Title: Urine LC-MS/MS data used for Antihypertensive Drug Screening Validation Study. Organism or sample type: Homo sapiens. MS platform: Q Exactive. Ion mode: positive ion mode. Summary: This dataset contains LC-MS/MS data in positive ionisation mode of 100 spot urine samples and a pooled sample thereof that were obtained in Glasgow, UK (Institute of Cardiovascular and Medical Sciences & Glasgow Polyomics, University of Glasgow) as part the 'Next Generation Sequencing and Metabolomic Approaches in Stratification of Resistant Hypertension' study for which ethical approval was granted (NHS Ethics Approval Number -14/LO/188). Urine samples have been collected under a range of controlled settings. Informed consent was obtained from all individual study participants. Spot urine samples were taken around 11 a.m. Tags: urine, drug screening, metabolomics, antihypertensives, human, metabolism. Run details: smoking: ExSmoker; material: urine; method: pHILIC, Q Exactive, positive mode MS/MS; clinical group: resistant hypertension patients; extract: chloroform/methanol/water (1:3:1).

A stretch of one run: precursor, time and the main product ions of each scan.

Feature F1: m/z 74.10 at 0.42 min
57.0451 / 43; 64.8981 / 2; 65.5551 / 3; 74.0964 / 100

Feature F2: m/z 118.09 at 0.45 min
58.0657 / 54; 59.0730 / 29; 68.0033 / 5; 118.0860 / 100

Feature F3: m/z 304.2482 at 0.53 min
53.0027 / 5; 55.0547 / 12; 69.0700 / 79; 111.1164 / 100; 199.1685 / 15

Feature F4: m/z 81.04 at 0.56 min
53.9977 / 43; 54.0342 / 100

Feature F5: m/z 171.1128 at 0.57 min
55.0544 / 13; 57.0573 / 10; 72.0445 / 21; 84.0811 / 12; 89.0708 / 12; 108.0804 / 9; 112.0757 / 6; 125.1076 / 100; 171.1134 / 76

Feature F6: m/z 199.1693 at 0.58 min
53.0026 / 8; 55.0547 / 14; 69.0700 / 100; 111.1163 / 66; 158.1549 / 12

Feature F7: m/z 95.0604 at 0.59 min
53.9977 / 100; 54.0343 / 76; 95.0600 / 35

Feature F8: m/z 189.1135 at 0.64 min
62.9818 / 9; 64.9273 / 7; 66.0340 / 47; 107.0603 / 100; 148.0869 / 41; 189.1127 / 83

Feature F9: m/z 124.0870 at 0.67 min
59.5417 / 2; 83.0607 / 20; 124.0865 / 100

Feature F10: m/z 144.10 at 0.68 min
58.0655 / 15; 59.0605 / 2; 84.0809 / 14; 85.0397 / 3; 144.1028 / 100

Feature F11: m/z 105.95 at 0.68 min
52.1625 / 69; 54.2287 / 63; 63.0507 / 74; 67.2109 / 88; 74.8197 / 86; 77.8497 / 89; 90.7797 / 84; 98.9839 / 100

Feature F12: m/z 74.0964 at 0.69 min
57.0451 / 67; 57.0700 / 5; 68.5814 / 3; 74.0964 / 100

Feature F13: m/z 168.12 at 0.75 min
58.0655 / 83; 89.0595 / 98; 95.0609 / 100; 123.0107 / 90; 151.0976 / 40

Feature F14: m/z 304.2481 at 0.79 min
53.0026 / 5; 55.0547 / 14; 69.0699 / 77; 111.1173 / 100; 199.1709 / 12

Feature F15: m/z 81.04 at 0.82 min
53.9977 / 43; 54.0343 / 100

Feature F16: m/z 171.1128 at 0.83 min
55.0542 / 11; 57.0573 / 10; 72.0445 / 22; 83.0857 / 8; 84.0801 / 8; 89.0707 / 15; 108.0803 / 8; 125.1076 / 100; 171.1133 / 87

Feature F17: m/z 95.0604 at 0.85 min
53.9977 / 100; 54.0342 / 85; 95.0600 / 39

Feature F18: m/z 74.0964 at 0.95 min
57.0452 / 45; 60.4337 / 2; 61.8677 / 2; 74.0965 / 100

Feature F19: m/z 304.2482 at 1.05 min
53.0028 / 5; 55.0547 / 8; 69.0700 / 70; 111.1163 / 100; 199.1686 / 12

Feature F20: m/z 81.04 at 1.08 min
53.9977 / 36; 54.0342 / 100

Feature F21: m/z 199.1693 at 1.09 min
53.0026 / 10; 55.0544 / 19; 69.0700 / 100; 83.0850 / 5; 111.1164 / 86; 158.1529 / 14

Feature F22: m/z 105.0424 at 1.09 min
54.3695 / 54; 62.7752 / 61; 64.0161 / 64; 68.6796 / 58; 87.3925 / 66; 98.9839 / 100

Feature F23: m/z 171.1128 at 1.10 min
55.0544 / 10; 57.0574 / 11; 72.0445 / 22; 84.0809 / 8; 89.0707 / 9; 108.0804 / 6; 125.1076 / 100; 171.1134 / 63

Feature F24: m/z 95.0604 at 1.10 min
53.9977 / 100; 54.0343 / 79; 68.0496 / 6; 95.0600 / 32

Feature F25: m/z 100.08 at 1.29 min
55.0546 / 100; 58.0289 / 27; 82.0651 / 19; 83.0857 / 73

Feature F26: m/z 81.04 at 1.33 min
53.9977 / 41; 54.0343 / 100

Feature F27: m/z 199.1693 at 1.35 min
53.0026 / 10; 55.0546 / 17; 69.0699 / 100; 111.1172 / 67; 158.1548 / 11

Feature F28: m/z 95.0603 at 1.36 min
53.9977 / 100; 54.0342 / 73; 68.0490 / 5; 95.0599 / 41

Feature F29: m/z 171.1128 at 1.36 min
55.0546 / 7; 57.0575 / 10; 72.0445 / 20; 84.0809 / 6; 89.0706 / 9; 108.0803 / 7; 125.1076 / 100; 171.1133 / 77

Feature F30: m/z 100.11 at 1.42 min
55.0546 / 91; 58.0289 / 20; 82.0652 / 19; 83.0857 / 100; 100.1114 / 15

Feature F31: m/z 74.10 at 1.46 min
56.4764 / 1; 57.0451 / 24; 57.0700 / 2; 74.0963 / 100

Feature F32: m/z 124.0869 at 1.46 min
63.9651 / 2; 80.0497 / 3; 83.0606 / 10; 107.0603 / 4; 124.0866 / 100

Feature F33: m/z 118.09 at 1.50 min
55.0849 / 9; 58.0652 / 100; 59.0730 / 63

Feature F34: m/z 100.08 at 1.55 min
55.0546 / 100; 58.0289 / 35; 83.0850 / 100

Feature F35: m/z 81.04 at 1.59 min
53.9977 / 33; 54.0343 / 100

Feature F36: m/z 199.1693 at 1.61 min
53.0026 / 8; 55.0547 / 15; 69.0699 / 100; 111.1173 / 72; 158.1548 / 11

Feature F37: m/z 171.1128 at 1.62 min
55.0542 / 6; 57.0573 / 9; 72.0446 / 22; 84.0809 / 7; 89.0709 / 11; 108.0803 / 8; 125.1077 / 100; 171.1133 / 75

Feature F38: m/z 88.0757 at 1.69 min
70.0649 / 36; 71.0605 / 3; 88.0760 / 100

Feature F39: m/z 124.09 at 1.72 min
58.9208 / 3; 80.0490 / 3; 83.0606 / 21; 101.0452 / 3; 124.0865 / 100

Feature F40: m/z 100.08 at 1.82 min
55.0547 / 100; 58.0289 / 28; 70.0648 / 11; 83.0858 / 81

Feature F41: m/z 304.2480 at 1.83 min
53.0027 / 6; 55.0546 / 12; 69.0699 / 73; 111.1172 / 100; 199.1707 / 13

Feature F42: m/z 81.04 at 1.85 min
53.9977 / 37; 54.0342 / 100

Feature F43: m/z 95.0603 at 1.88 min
53.9977 / 100; 54.0342 / 85; 95.0600 / 30

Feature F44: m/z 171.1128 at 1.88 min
55.0546 / 6; 57.0573 / 8; 72.0446 / 18; 83.0850 / 5; 84.0809 / 10; 89.0706 / 8; 108.0804 / 8; 125.1077 / 100; 171.1134 / 74

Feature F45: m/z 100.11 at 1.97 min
55.0542 / 47; 58.0285 / 12; 83.0851 / 100; 97.9791 / 9; 100.1124 / 21

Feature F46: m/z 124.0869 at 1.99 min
76.1105 / 3; 80.0490 / 4; 83.0606 / 17; 96.0442 / 3; 124.0864 / 100

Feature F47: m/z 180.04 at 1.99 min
56.9651 / 100; 97.9910 / 12; 116.0022 / 14

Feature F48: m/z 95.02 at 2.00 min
53.9977 / 100; 54.0342 / 84

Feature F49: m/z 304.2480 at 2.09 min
53.0024 / 5; 55.0547 / 11; 69.0700 / 77; 111.1163 / 100; 199.1685 / 14

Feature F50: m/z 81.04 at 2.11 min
53.9977 / 41; 54.0342 / 100

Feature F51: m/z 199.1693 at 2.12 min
53.0026 / 9; 55.0547 / 18; 69.0700 / 100; 111.1163 / 55; 158.1549 / 9

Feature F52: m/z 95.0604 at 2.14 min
53.9978 / 100; 54.0343 / 91; 95.0600 / 29

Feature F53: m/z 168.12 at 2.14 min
58.0655 / 38; 89.0595 / 100; 95.0609 / 64; 123.0107 / 79; 151.0976 / 63

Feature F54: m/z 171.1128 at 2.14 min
55.0546 / 9; 57.0573 / 9; 72.0445 / 22; 84.0809 / 8; 89.0707 / 10; 108.0804 / 8; 125.1077 / 100; 171.1135 / 74

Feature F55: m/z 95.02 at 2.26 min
53.9977 / 100; 54.0342 / 81

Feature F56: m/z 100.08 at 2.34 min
50.9419 / 12; 55.0546 / 96; 58.0289 / 28; 83.0858 / 100

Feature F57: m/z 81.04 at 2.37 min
53.9977 / 41; 54.0342 / 100

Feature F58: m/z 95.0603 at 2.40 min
53.9978 / 100; 54.0343 / 87; 95.0600 / 24

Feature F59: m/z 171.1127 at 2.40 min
55.0542 / 8; 57.0575 / 12; 72.0446 / 26; 83.0850 / 6; 84.0809 / 11; 89.0707 / 10; 108.0804 / 7; 112.0757 / 7; 125.1077 / 100; 171.1134 / 80

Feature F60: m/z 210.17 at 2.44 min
59.0494 / 100; 117.0903 / 26; 128.9525 / 22; 150.0670 / 14; 152.0071 / 11; 168.0761 / 16; 169.0329 / 5; 193.1424 / 5

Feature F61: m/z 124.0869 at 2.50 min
80.0491 / 3; 83.0599 / 14; 96.0433 / 3; 107.0603 / 3; 124.0866 / 100

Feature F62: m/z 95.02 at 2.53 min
53.9977 / 100; 54.0343 / 76

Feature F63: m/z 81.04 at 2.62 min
53.9978 / 44; 54.0343 / 100

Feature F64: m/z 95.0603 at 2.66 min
53.9978 / 100; 54.0343 / 72; 95.0600 / 22

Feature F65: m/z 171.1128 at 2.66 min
55.0546 / 10; 57.0573 / 10; 72.0445 / 25; 84.0809 / 11; 89.0707 / 11; 108.0804 / 9; 125.1077 / 100; 171.1134 / 82

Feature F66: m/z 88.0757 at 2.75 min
57.0450 / 2; 70.0655 / 41; 88.0760 / 100

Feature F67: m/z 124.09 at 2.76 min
73.0726 / 3; 80.0497 / 5; 83.0605 / 21; 96.0442 / 4; 124.0865 / 100

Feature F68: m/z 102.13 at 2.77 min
58.0654 / 8; 61.0398 / 100; 74.0963 / 16; 102.1281 / 79

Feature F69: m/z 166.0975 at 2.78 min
73.0649 / 7; 83.0606 / 12; 124.0865 / 100; 166.0972 / 14

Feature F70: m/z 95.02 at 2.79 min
53.9977 / 100; 54.0342 / 92

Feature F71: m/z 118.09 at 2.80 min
51.0819 / 8; 58.0656 / 100; 59.0730 / 60; 59.9966 / 8

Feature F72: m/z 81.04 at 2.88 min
53.9977 / 31; 54.0342 / 100

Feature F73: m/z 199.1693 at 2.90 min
53.0026 / 9; 55.0546 / 16; 69.0699 / 100; 111.1172 / 77; 158.1547 / 11

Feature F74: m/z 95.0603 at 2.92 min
53.9977 / 100; 54.0342 / 82; 95.0600 / 13
